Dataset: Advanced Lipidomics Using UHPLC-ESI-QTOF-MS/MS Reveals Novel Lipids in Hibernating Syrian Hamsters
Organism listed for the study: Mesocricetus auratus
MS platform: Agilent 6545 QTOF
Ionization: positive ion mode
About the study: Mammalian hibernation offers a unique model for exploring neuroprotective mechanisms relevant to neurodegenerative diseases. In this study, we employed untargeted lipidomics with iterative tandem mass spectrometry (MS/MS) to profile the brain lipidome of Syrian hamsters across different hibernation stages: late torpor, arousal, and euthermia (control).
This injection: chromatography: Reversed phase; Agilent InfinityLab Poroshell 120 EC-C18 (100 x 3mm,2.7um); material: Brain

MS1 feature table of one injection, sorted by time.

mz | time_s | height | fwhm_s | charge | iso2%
572.452 | 256 | 6.0e2 | 34 | - | -
431.364 | 256 | 5.6e2 | 2 | - | -
405.367 | 256 | 5.5e2 | 2 | - | -
236.127 | 256 | 5.2e2 | 7 | - | -
796.516 | 256 | 4.4e2 | 7 | - | -
455.385 | 257 | 5.0e2 | 2 | - | -
603.458 | 257 | 7.1e2 | 4 | - | -
578.417 | 257 | 5.7e2 | 5 | - | -
669.575 | 257 | 4.5e2 | 6 | - | -
753.526 | 257 | 5.4e2 | 10 | - | -
372.347 | 258 | 1.7e3 | 5 | 1 | -
547.432 | 258 | 1.7e3 | 4 | 1 | -
511.360 | 258 | 1.0e3 | 4 | - | -
573.412 | 258 | 8.8e2 | 4 | - | -
557.448 | 258 | 6.3e2 | 43 | - | -
650.545 | 258 | 5.6e2 | 3 | - | -
838.543 | 258 | 5.0e2 | 11 | - | -
384.296 | 258 | 4.6e2 | 64 | - | -
452.394 | 258 | 1.5e3 | 47 | - | -
456.368 | 258 | 1.4e3 | 5 | 1 | -
810.527 | 258 | 1.0e3 | 5 | 1 | -
479.334 | 258 | 8.2e2 | 6 | - | -
735.525 | 258 | 7.8e2 | 11 | 1 | -
782.665 | 258 | 6.5e2 | 5 | - | -
314.305 | 258 | 5.6e2 | 5 | - | -
751.524 | 258 | 5.0e2 | 12 | - | -
805.541 | 260 | 1.3e3 | 5 | - | -
739.605 | 260 | 1.2e3 | 5 | 1 | -
450.341 | 260 | 9.9e2 | 46 | - | -
828.537 | 260 | 8.3e2 | 9 | 1 | -
267.269 | 260 | 7.6e2 | 4 | - | -
279.159 | 260 | 7.2e2 | 10 | - | -
850.624 | 260 | 5.1e2 | 13 | - | -
532.384 | 260 | 4.8e2 | 6 | - | -
140.126 | 260 | 4.5e2 | 14 | - | -
854.552 | 260 | 4.4e2 | 16 | - | -
772.546 | 260 | 4.3e2 | 6 | - | -
397.271 | 260 | 1.7e3 | 7 | 1 | -
637.475 | 260 | 9.2e2 | 7 | 1 | -
457.284 | 260 | 7.1e2 | 5 | - | -
833.570 | 260 | 5.4e2 | 8 | - | -
463.303 | 261 | 7.0e2 | 4 | - | -
777.541 | 261 | 6.0e2 | 12 | - | -
350.326 | 261 | 5.7e2 | 35 | - | -
182.165 | 261 | 5.4e2 | 23 | - | -
577.468 | 261 | 5.3e2 | 6 | - | -
493.398 | 261 | 4.9e2 | 6 | - | -
827.557 | 261 | 4.7e2 | 6 | - | -
769.575 | 261 | 4.4e2 | 5 | - | -
437.352 | 261 | 9.8e2 | 9 | - | -
418.368 | 261 | 7.7e2 | 3 | - | -
859.584 | 261 | 6.3e2 | 7 | - | -
866.621 | 261 | 6.0e2 | 14 | 1 | -
876.592 | 261 | 5.7e2 | 23 | - | -
538.144 | 261 | 4.8e2 | 2 | - | -
600.471 | 262 | 7.5e2 | 38 | 1 | -
515.407 | 262 | 7.0e2 | 9 | - | -
615.488 | 262 | 6.1e2 | 24 | - | -
163.968 | 262 | 5.9e2 | 2 | - | -
778.536 | 262 | 5.0e2 | 13 | - | -
358.367 | 262 | 4.4e2 | 12 | - | -
472.411 | 262 | 1.4e3 | 4 | 1 | -
728.585 | 262 | 6.5e2 | 19 | - | -
741.561 | 262 | 5.4e2 | 15 | - | -
701.566 | 262 | 5.1e2 | 11 | - | -
864.605 | 262 | 5.0e2 | 14 | 1 | -
685.564 | 262 | 4.7e2 | 3 | - | -
850.580 | 262 | 4.4e2 | 8 | - | -
383.330 | 262 | 1.7e3 | 3 | - | -
429.289 | 262 | 1.3e3 | 8 | - | -
733.513 | 262 | 8.9e2 | 4 | - | -
874.580 | 262 | 8.7e2 | 7 | 1 | -
626.546 | 262 | 6.6e2 | 5 | - | -
670.573 | 262 | 4.9e2 | 11 | - | -
739.545 | 262 | 4.6e2 | 20 | - | -
458.323 | 262 | 4.4e2 | 7 | - | -
723.549 | 262 | 4.3e2 | 14 | - | -
761.544 | 263 | 1.2e3 | 6 | 1 | 51
443.305 | 263 | 1.2e3 | 10 | - | -
727.581 | 263 | 8.0e2 | 5 | - | -
441.335 | 263 | 7.9e2 | 6 | - | -
840.567 | 263 | 5.4e2 | 11 | 1 | 59
776.561 | 263 | 4.7e2 | 17 | - | -
758.541 | 263 | 4.3e2 | 5 | - | -
459.394 | 264 | 1.6e3 | 5 | 1 | -
848.609 | 264 | 9.1e2 | 4 | - | -
685.570 | 264 | 7.2e2 | 11 | 1 | -
481.400 | 264 | 7.1e2 | 5 | - | -
711.587 | 264 | 6.8e2 | 17 | - | -
779.543 | 264 | 6.6e2 | 10 | - | -
775.527 | 264 | 6.1e2 | 3 | - | -
594.437 | 264 | 6.0e2 | 6 | - | -
610.551 | 264 | 5.3e2 | 6 | - | -
800.569 | 264 | 4.8e2 | 3 | - | -
688.517 | 264 | 4.3e2 | 13 | - | -
672.524 | 264 | 4.2e2 | 29 | - | -
812.539 | 264 | 1.0e3 | 11 | 1 | -
650.546 | 264 | 1.0e3 | 3 | 1 | -
846.596 | 264 | 9.7e2 | 4 | 1 | -
311.305 | 264 | 7.4e2 | 3 | - | -
725.566 | 264 | 6.5e2 | 13 | - | -
762.580 | 264 | 5.3e2 | 7 | - | -
463.388 | 264 | 4.9e2 | 2 | - | -
172.115 | 264 | 4.8e2 | 28 | - | -
415.274 | 264 | 4.7e2 | 12 | - | -
587.464 | 264 | 4.5e2 | 8 | - | -
405.368 | 264 | 4.4e2 | 26 | - | -
429.370 | 265 | 1.1e3 | 19 | - | -
781.629 | 265 | 5.8e2 | 4 | - | -
832.533 | 265 | 8.6e2 | 6 | - | -
745.584 | 265 | 8.4e2 | 7 | - | -
529.422 | 265 | 7.2e2 | 7 | - | -
541.420 | 265 | 5.0e2 | 6 | - | -
760.529 | 265 | 4.8e2 | 5 | - | -
439.297 | 266 | 9.3e2 | 5 | - | -
151.096 | 266 | 7.9e2 | 9 | - | -
761.578 | 267 | 1.0e3 | 8 | - | -
840.536 | 267 | 4.3e2 | 3 | - | -
593.451 | 267 | 4.3e2 | 4 | - | -
812.507 | 267 | 5.2e2 | 11 | - | -
683.556 | 267 | 4.4e2 | 17 | - | -
622.444 | 268 | 1.3e3 | 3 | 1 | -
709.571 | 268 | 6.1e2 | 18 | - | -
825.565 | 268 | 4.5e2 | 3 | - | -
856.568 | 268 | 9.8e2 | 6 | 1 | -
571.462 | 269 | 5.9e2 | 78 | - | -
573.410 | 269 | 5.5e2 | 2 | - | -
780.528 | 269 | 5.2e2 | 6 | - | -
507.365 | 269 | 4.4e2 | 9 | - | -
341.305 | 269 | 6.6e2 | 7 | - | -
668.558 | 269 | 6.3e2 | 7 | - | -
744.573 | 269 | 4.7e2 | 7 | - | -
836.599 | 269 | 1.2e3 | 9 | - | -
822.594 | 269 | 6.8e2 | 13 | - | -
743.569 | 269 | 5.5e2 | 19 | - | -
596.510 | 269 | 4.4e2 | 19 | - | -
543.436 | 270 | 7.3e2 | 8 | - | -
840.536 | 270 | 5.3e2 | 6 | - | -
860.665 | 270 | 4.5e2 | 11 | - | -
852.595 | 270 | 1.0e3 | 5 | 1 | -
413.266 | 270 | 6.6e2 | 18 | - | -
856.531 | 270 | 4.5e2 | 5 | - | -
385.378 | 271 | 7.8e2 | 32 | - | -
759.529 | 271 | 7.7e2 | 5 | - | -
804.536 | 271 | 5.1e2 | 17 | - | -
469.393 | 271 | 5.0e2 | 15 | - | -
833.538 | 271 | 4.6e2 | 7 | - | -
814.523 | 272 | 1.2e3 | 9 | 1 | -
824.517 | 272 | 6.3e2 | 10 | - | -
846.596 | 272 | 6.2e2 | 5 | - | -
810.527 | 272 | 4.9e2 | 5 | 1 | -
816.638 | 272 | 4.3e2 | 18 | - | -
402.357 | 272 | 1.9e3 | 276 | - | -
472.410 | 272 | 1.4e3 | 5 | 1 | -
459.393 | 272 | 5.1e2 | 4 | - | -
388.317 | 272 | 4.4e2 | 20 | - | -
612.163 | 272 | 4.3e2 | 2 | - | -
860.597 | 273 | 4.8e2 | 12 | 1 | -
820.602 | 274 | 9.8e2 | 8 | 1 | -
457.379 | 274 | 1.1e3 | 4 | - | -
837.603 | 274 | 6.0e2 | 15 | - | -
663.454 | 274 | 5.8e2 | 87 | - | -
567.436 | 274 | 1.1e3 | 4 | 1 | -
858.584 | 274 | 9.2e2 | 20 | - | -
842.587 | 274 | 5.0e2 | 19 | - | -
531.369 | 275 | 5.9e2 | 3 | - | -
541.451 | 275 | 5.7e2 | 43 | - | -
811.586 | 275 | 4.6e2 | 14 | - | -
772.614 | 275 | 4.6e2 | 11 | 1 | -
358.368 | 275 | 4.4e2 | 19 | - | -
441.334 | 276 | 1.4e3 | 6 | - | -
770.531 | 276 | 7.8e2 | 8 | 1 | -
112.095 | 276 | 6.4e2 | 37 | - | -
418.368 | 276 | 4.9e2 | 4 | - | -
603.451 | 276 | 1.5e3 | 4 | 1 | -
766.555 | 276 | 1.3e3 | 11 | - | -
840.570 | 276 | 7.0e2 | 10 | 1 | -
760.516 | 276 | 6.6e2 | 10 | - | -
553.421 | 276 | 5.2e2 | 4 | - | -
705.526 | 276 | 4.8e2 | 2 | - | -
333.334 | 276 | 4.7e2 | 2 | - | -
552.483 | 276 | 4.6e2 | 20 | - | -
818.548 | 276 | 4.3e2 | 10 | - | -
393.296 | 277 | 6.8e2 | 51 | - | -
523.401 | 277 | 6.3e2 | 4 | - | -
824.519 | 277 | 5.5e2 | 23 | - | -
704.521 | 277 | 7.1e2 | 5 | - | -
644.494 | 277 | 5.2e2 | 204 | - | -
747.537 | 278 | 1.8e3 | 9 | - | -
223.116 | 278 | 1.2e3 | 47 | - | -
820.532 | 278 | 5.7e2 | 16 | - | -
461.411 | 279 | 1.5e3 | 4 | 1 | -
403.359 | 280 | 1.3e3 | 5 | - | -
728.586 | 280 | 6.8e2 | 6 | 1 | -
816.539 | 280 | 1.1e3 | 13 | 1 | -
683.237 | 281 | 7.9e2 | 3 | - | -
730.536 | 281 | 5.4e2 | 6 | - | -
176.139 | 281 | 4.4e2 | 4 | - | -
629.469 | 281 | 4.4e2 | 4 | - | -
642.210 | 281 | 1.9e3 | 3 | 1 | 31
